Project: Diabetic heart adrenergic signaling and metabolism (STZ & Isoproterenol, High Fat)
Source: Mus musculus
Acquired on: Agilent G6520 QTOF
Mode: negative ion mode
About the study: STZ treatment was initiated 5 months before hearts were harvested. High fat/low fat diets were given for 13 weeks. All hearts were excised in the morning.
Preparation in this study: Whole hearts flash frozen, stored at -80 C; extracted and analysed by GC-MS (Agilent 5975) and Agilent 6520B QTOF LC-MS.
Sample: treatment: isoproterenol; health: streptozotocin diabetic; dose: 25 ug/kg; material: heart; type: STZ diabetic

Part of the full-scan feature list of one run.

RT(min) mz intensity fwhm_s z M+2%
2.04 663.282 9.5e2 7 - -
2.04 132.988 8.7e2 10 - -
2.04 585.188 8.3e2 6 - -
2.06 168.058 2.4e3 19 - -
2.06 123.005 2.3e3 20 - -
2.07 599.214 3.3e3 11 1 -
2.09 311.278 3.9e3 11 1 -
2.09 285.088 3.4e3 14 - -
2.09 634.591 3.1e3 16 1 -
2.09 648.607 2.9e3 13 - -
2.09 149.004 2.4e3 10 - -
2.09 473.365 2.2e3 10 - -
2.09 708.618 1.9e3 15 - -
2.09 359.105 1.5e3 14 - -
2.09 225.016 1.5e3 15 - -
2.09 405.286 1.3e3 7 - -
2.09 621.578 1.1e3 14 - -
2.09 617.469 9.5e2 8 - -
2.11 551.319 4.1e3 14 - -
2.11 702.530 4.1e3 6 - -
2.11 371.052 3.6e3 10 1 -
2.11 725.510 2.9e3 18 - -
2.11 477.335 2.7e3 6 - -
2.11 694.609 2.1e3 10 1 -
2.11 726.524 1.8e3 21 - -
2.11 91.017 1.5e3 12 - -
2.11 700.535 1.3e3 20 - -
2.12 108.991 2.5e3 22 - -
2.12 699.497 1.5e3 21 - -
2.12 560.315 1.4e3 15 - -
2.12 724.507 1.4e3 26 - -
2.12 592.344 1.3e3 4 - -
2.12 775.545 1.1e3 11 - -
2.14 872.564 3.9e3 10 1 51
2.14 896.569 3.6e3 8 1 60
2.14 816.528 3.4e3 10 - -
2.14 847.609 3.2e3 10 1 -
2.14 849.621 2.7e3 10 1 -
2.14 834.560 2.6e3 9 - -
2.14 438.237 2.1e3 7 - -
2.14 819.585 2.0e3 10 - -
2.14 748.506 2.0e3 23 - -
2.14 269.045 2.0e3 13 - -
2.14 820.564 2.0e3 12 - -
2.14 778.547 1.8e3 9 1 -
2.14 835.588 1.7e3 10 1 -
2.14 419.278 1.5e3 9 1 -
2.14 774.527 1.4e3 11 - -
2.14 858.561 1.4e3 7 1 -
2.14 760.524 1.3e3 13 - -
2.14 776.536 1.3e3 21 - -
2.14 788.518 1.0e3 5 - -
2.14 804.551 1.0e3 13 - -
2.14 767.529 9.4e2 17 - -
2.14 747.498 9.1e2 6 - -
2.15 421.129 4.0e3 12 1 40
2.15 651.474 3.6e3 8 - -
2.15 632.489 2.6e3 7 - -
2.15 589.305 2.3e3 14 1 -
2.15 421.288 2.1e3 10 - -
2.15 509.338 1.3e3 9 - -
2.15 844.582 1.3e3 13 - -
2.15 749.521 1.1e3 5 1 -
2.15 423.292 8.7e2 4 - -
2.15 576.314 8.6e2 11 - -
2.17 395.258 2.2e3 12 - -
2.17 689.478 2.1e3 5 - -
2.17 1009.714 1.9e3 8 1 -
2.17 734.525 1.8e3 14 - -
2.17 302.054 1.8e3 16 - -
2.17 754.530 1.8e3 14 - -
2.17 613.403 1.3e3 7 - -
2.17 449.164 1.2e3 22 - -
2.17 758.535 1.1e3 12 - -
2.17 600.496 9.3e2 9 - -
2.17 402.300 9.1e2 7 - -
2.17 581.327 8.8e2 9 - -
2.17 781.536 8.5e2 10 - -
2.17 377.264 8.5e2 4 - -
2.19 1121.666 2.7e3 11 1 63
2.19 688.570 1.8e3 5 - -
2.19 588.304 1.8e3 12 - -
2.19 289.058 1.0e3 9 - -
2.19 362.268 9.6e2 10 - -
2.19 1016.191 8.6e2 12 - -
2.19 1160.963 8.1e2 10 - -
2.20 848.484 3.6e3 8 - -
2.20 730.510 2.0e3 14 - -
2.20 660.526 1.7e3 10 - -
2.20 832.610 1.2e3 8 1 -
2.20 447.310 1.1e3 9 - -
2.20 395.084 9.4e2 4 - -
2.20 761.541 9.3e2 13 - -
2.20 549.291 8.6e2 8 - -
2.20 747.518 8.1e2 11 - -
2.22 733.522 3.4e3 15 - -
2.22 757.528 2.1e3 14 - -
2.22 279.034 2.1e3 7 - -
2.22 827.552 1.2e3 13 - -
2.22 639.422 1.2e3 6 - -
2.22 737.317 1.2e3 12 1 71
2.22 1017.193 1.1e3 12 1 -
2.22 648.598 1.1e3 13 - -
2.24 1112.954 2.1e3 18 - -
2.24 717.506 1.9e3 11 - -
2.24 735.532 1.6e3 12 1 -
2.24 818.577 1.5e3 6 - -
2.24 695.490 1.4e3 8 - -
2.24 716.573 9.4e2 6 - -
2.24 1015.192 8.6e2 11 - -
2.24 829.536 8.2e2 6 - -
2.25 959.946 4.4e3 17 - -
2.25 841.941 3.6e3 18 - -
2.25 579.328 2.2e3 6 - -
2.25 759.539 1.5e3 14 - -
2.25 497.321 1.3e3 7 - -
2.25 719.520 1.1e3 14 - -
2.25 877.920 1.0e3 14 - -
2.25 697.535 9.4e2 8 - -
2.25 224.019 9.2e2 9 - -
2.25 714.566 9.0e2 8 - -
2.27 637.189 1.6e3 14 - -
2.27 691.954 1.2e3 17 - -
2.27 279.099 1.0e3 11 - -
2.27 523.267 8.8e2 7 - -
2.29 729.504 3.5e3 13 - -
2.29 124.001 2.2e3 14 - -
2.29 755.525 1.8e3 14 - -
2.29 719.509 1.3e3 10 - -
2.29 696.570 1.2e3 14 - -
2.29 745.534 1.0e3 5 - -
2.29 1161.955 8.6e2 11 - -
2.30 116.922 4.6e3 15 - -
2.30 687.561 4.5e3 8 - -
2.30 136.885 3.0e3 12 - -
2.30 711.543 2.8e3 12 1 -
2.30 669.542 2.7e3 11 - -
2.30 702.583 2.1e3 14 - -
2.30 1121.985 1.6e3 22 - -
2.30 713.554 1.6e3 12 - -
2.30 689.497 1.5e3 7 - -
2.30 938.963 1.4e3 15 - -
2.30 846.585 1.3e3 5 - -
2.30 691.496 1.2e3 8 - -
2.30 613.880 1.2e3 25 - -
2.30 739.563 1.1e3 11 1 -
2.30 135.888 1.0e3 9 - -
2.30 690.521 1.0e3 8 - -
2.32 93.029 3.8e3 8 - -
2.32 753.535 2.5e3 9 - -
2.32 991.922 2.5e3 17 - -
2.32 751.545 2.3e3 15 1 -
2.32 1159.956 2.2e3 15 - -
2.32 661.481 1.9e3 7 1 43
2.32 737.538 1.1e3 14 - -
2.32 749.541 1.0e3 7 - -
2.32 993.922 9.8e2 14 - -
2.34 211.070 4.8e3 9 - -
2.34 641.536 4.4e3 11 - -
2.34 321.064 4.3e3 9 1 47
2.34 709.532 3.4e3 12 1 -
2.34 635.187 3.0e3 14 1 -
2.34 515.134 2.0e3 9 1 46
2.34 178.043 1.9e3 4 - -
2.34 501.080 1.1e3 6 - -
2.34 615.877 9.9e2 10 - -
2.35 367.230 4.3e3 6 1 -
2.35 519.096 2.0e3 8 - -
2.35 1009.974 1.1e3 31 - -
2.35 317.090 1.0e3 6 - -
2.37 544.303 2.6e3 12 - -
2.37 329.234 2.0e3 6 - -
2.37 519.091 1.7e3 9 - -
2.37 647.593 1.7e3 10 - -
2.37 616.849 1.1e3 10 - -
2.37 595.347 9.2e2 7 - -
2.39 1062.555 4.4e3 5 - -
2.39 1014.554 3.8e3 5 1 60
2.39 612.309 3.3e3 5 1 -
2.39 1024.536 2.9e3 6 - -
2.39 331.253 2.3e3 9 - -
2.39 271.092 2.2e3 7 - -
2.39 446.181 1.9e3 4 - -
2.39 489.217 1.7e3 8 - -
2.39 242.069 1.7e3 7 - -
2.39 485.247 1.5e3 10 - -
2.39 413.273 1.4e3 12 - -
2.39 472.197 1.4e3 6 - -
2.39 253.206 1.2e3 10 - -
2.39 498.214 1.1e3 6 - -
2.39 1119.615 1.0e3 5 - -
2.39 621.578 9.1e2 8 - -
2.39 1040.572 8.7e2 5 - -
2.40 461.251 4.4e3 8 1 -
2.40 1075.639 4.3e3 6 1 -
2.40 1002.551 3.9e3 5 - -
2.40 224.060 3.8e3 7 - -
2.40 574.298 3.4e3 7 - -
2.40 551.292 3.4e3 8 - -
2.40 1018.583 3.4e3 7 1 -
2.40 393.227 3.2e3 6 1 -
2.40 788.519 3.2e3 8 1 -
2.40 295.216 2.8e3 6 - -
2.40 297.233 2.8e3 6 - -
2.40 520.321 2.4e3 6 - -
2.40 954.555 2.3e3 8 1 -
2.40 503.283 1.9e3 5 - -
2.40 708.329 1.4e3 5 - -
2.40 227.190 1.4e3 5 - -
2.40 981.565 1.3e3 6 - -
2.40 512.227 1.3e3 7 - -
2.40 776.540 1.2e3 5 - -
2.40 78.954 1.0e3 7 - -
2.40 609.361 9.9e2 7 - -
2.40 819.572 8.8e2 10 - -
2.42 180.011 4.5e3 9 - -
2.42 1050.625 4.1e3 6 - -
2.42 952.540 3.6e3 7 1 -
2.42 541.323 3.6e3 6 - -
2.42 1051.609 3.5e3 10 1 -
2.42 124.995 2.9e3 7 - -
2.42 596.362 2.7e3 6 - -
2.42 817.595 2.3e3 8 - -
2.42 966.555 2.0e3 7 1 -
2.42 543.302 1.8e3 5 - -
2.42 818.584 1.4e3 18 - -
2.42 500.342 1.1e3 5 - -
2.42 845.636 1.0e3 18 - -
2.42 663.299 1.0e3 6 - -
2.42 1107.685 1.0e3 5 - -
2.42 449.244 9.7e2 4 - -
2.42 698.499 9.5e2 17 - -
2.42 1047.611 8.5e2 6 - -
2.42 749.507 8.4e2 7 - -
2.44 1105.700 3.9e3 7 - -
2.44 570.327 3.7e3 9 1 -
2.44 468.233 3.6e3 8 - -
2.44 930.554 3.3e3 6 1 -
2.44 479.284 3.2e3 8 - -
2.44 958.582 3.0e3 7 1 -
2.44 942.556 2.6e3 7 1 -
2.44 970.586 2.6e3 6 1 53
2.44 296.071 2.4e3 8 - -
2.44 419.244 2.3e3 8 - -
2.44 488.270 1.8e3 8 - -
2.44 678.332 1.6e3 10 1 -
2.44 944.573 1.6e3 8 - -
2.44 451.263 1.4e3 9 - -
2.44 636.336 1.2e3 7 - -
2.44 526.296 1.2e3 6 - -
2.44 334.044 1.2e3 11 - -
2.44 299.247 1.1e3 5 - -
2.44 1033.644 9.2e2 4 - -
2.44 916.568 8.7e2 5 - -
2.44 446.280 8.4e2 5 - -
2.45 946.586 4.3e3 6 1 20
2.45 1081.659 4.3e3 8 1 51
2.45 1025.597 3.3e3 8 - -
2.45 918.560 2.8e3 7 1 -
2.45 614.299 2.5e3 6 1 -
2.45 356.090 2.4e3 8 - -
2.45 332.046 2.4e3 9 - -
2.45 423.236 2.2e3 9 - -
2.45 1027.601 2.1e3 9 1 -
2.45 243.186 1.9e3 8 - -
2.45 491.226 1.7e3 8 - -
2.45 488.260 1.3e3 8 - -
2.45 493.297 1.2e3 9 - -
2.45 546.296 1.1e3 12 - -
2.47 590.295 4.3e3 6 - -
2.47 618.320 4.3e3 5 1 -
2.47 634.363 3.4e3 7 1 -
2.47 277.049 2.6e3 30 - -
2.47 241.072 2.2e3 10 - -
2.47 974.613 2.0e3 6 1 -
2.47 592.328 1.3e3 4 - -
2.47 455.202 1.2e3 6 - -
2.47 664.349 9.2e2 5 - -
2.49 431.204 2.8e3 7 - -
2.49 493.192 1.8e3 8 - -
2.49 239.156 1.2e3 5 - -
2.49 572.324 1.1e3 5 - -
2.49 416.250 8.8e2 6 - -
2.50 215.155 2.3e3 6 - -
2.50 467.180 1.6e3 8 - -
2.50 521.222 1.4e3 6 - -
2.50 129.023 1.3e3 8 - -
2.50 581.938 1.0e3 16 - -
2.50 473.243 1.0e3 4 - -
2.50 944.913 8.3e2 9 - -
2.50 894.917 8.2e2 12 - -
2.52 588.248 1.5e3 7 - -
2.52 794.927 9.1e2 13 - -
2.52 660.243 8.5e2 8 - -
2.52 636.201 8.2e2 19 - -
2.52 630.940 8.0e2 5 - -
2.54 154.939 1.8e3 24 - -
2.54 132.993 1.2e3 12 - -
2.55 187.125 3.2e3 9 - -
2.57 505.176 1.3e3 17 - -
2.59 817.608 1.6e3 19 - -
2.59 263.032 1.2e3 12 - -
2.59 255.076 9.4e2 12 - -
2.60 172.949 2.2e3 62 - -
2.60 271.083 8.0e2 10 - -
2.62 391.265 1.2e3 12 - -
2.64 141.009 1.2e3 71 - -
2.64 672.517 9.2e2 5 - -
2.64 258.910 9.2e2 18 - -
2.64 820.568 9.1e2 21 - -
2.64 208.063 8.7e2 11 - -
2.64 851.474 8.7e2 18 1 -
2.65 191.064 1.6e3 16 - -
2.65 812.497 1.0e3 10 1 -
2.65 411.097 9.7e2 12 - -
2.69 849.477 1.9e3 20 - -
2.69 819.591 1.2e3 50 - -
2.70 850.470 2.0e3 21 - -
2.70 538.276 2.0e3 11 1 -
2.72 514.276 3.4e3 9 1 -
2.72 269.043 1.7e3 24 - -
2.72 282.029 8.6e2 16 - -
2.74 848.471 3.7e3 21 - -
2.74 112.044 3.6e3 27 - -
2.74 304.051 2.9e3 30 - -
2.74 159.094 1.7e3 14 - -
2.75 168.052 2.3e3 7 - -
2.75 263.105 2.0e3 32 - -
2.75 283.100 1.3e3 9 - -
2.75 116.957 1.1e3 31 - -
2.75 492.292 9.0e2 10 - -
2.75 324.037 8.7e2 21 - -
2.77 191.066 1.5e3 9 - -
2.78 110.020 9.9e2 26 - -
2.80 208.060 9.9e2 15 - -
2.82 640.175 2.3e3 14 1 74
2.82 1091.574 9.3e2 16 1 -
2.82 601.204 9.2e2 7 - -
2.82 658.150 8.3e2 10 - -
2.83 598.191 3.8e3 14 - -
2.83 599.211 2.6e3 70 - -
2.83 886.524 9.3e2 6 - -
2.85 599.203 2.4e3 11 - -
2.85 309.208 1.4e3 6 - -
2.85 604.198 1.2e3 12 - -
2.85 561.220 1.2e3 12 - -
2.85 1129.473 1.1e3 10 1 74
2.85 672.517 9.3e2 36 - -
2.85 555.317 8.1e2 16 - -
2.85 359.106 8.0e2 12 - -
2.87 329.235 2.9e3 12 - -
2.87 214.039 2.4e3 14 - -
2.87 1087.487 2.0e3 9 1 31
2.87 326.199 1.2e3 5 - -
2.87 181.063 9.2e2 10 - -
2.87 576.206 9.1e2 16 - -
2.88 600.201 2.5e3 15 - -
2.88 391.270 1.4e3 36 - -
2.88 465.116 1.3e3 12 - -
2.88 330.238 1.2e3 5 - -
2.88 1019.580 1.1e3 13 - -
2.90 578.233 3.2e3 13 1 -
2.90 606.260 2.6e3 11 1 -
2.90 628.315 9.4e2 34 - -
2.92 1047.525 2.7e3 9 1 -
2.93 985.539 2.0e3 8 1 -
2.93 179.172 1.3e3 11 - -
2.93 488.295 8.3e2 17 - -
2.95 558.221 3.2e3 17 1 92
2.95 300.187 2.4e3 10 - -
2.95 351.207 1.7e3 9 - -
2.95 983.523 1.3e3 5 - -
2.97 498.244 4.1e3 13 1 -
2.97 961.542 3.9e3 6 1 -
2.97 321.197 3.4e3 9 1 -
2.97 987.551 3.1e3 10 1 -
2.97 266.078 3.1e3 28 - -
2.97 177.155 2.7e3 9 - -
2.97 395.237 1.8e3 10 - -
2.97 1023.513 1.7e3 11 1 -
2.97 484.267 1.5e3 10 - -
2.97 1009.535 1.3e3 10 1 -
2.97 479.166 1.2e3 6 - -
2.97 574.193 8.0e2 11 - -
2.98 977.531 3.3e3 10 1 -
2.98 307.182 3.2e3 13 1 -
2.98 337.191 2.9e3 7 - -
2.98 298.172 2.5e3 10 - -
2.98 241.063 2.0e3 10 - -
2.98 504.288 2.0e3 17 - -
2.98 140.005 1.9e3 19 - -
2.98 999.517 1.4e3 11 1 -
2.98 886.528 1.2e3 29 1 -
2.98 146.020 1.0e3 86 - -
3.00 412.951 3.9e3 10 - -
3.00 337.193 2.6e3 9 - -
3.00 381.219 2.3e3 7 - -
3.00 282.240 1.8e3 26 - -
3.00 425.240 1.6e3 6 - -
3.00 953.533 1.5e3 10 1 -
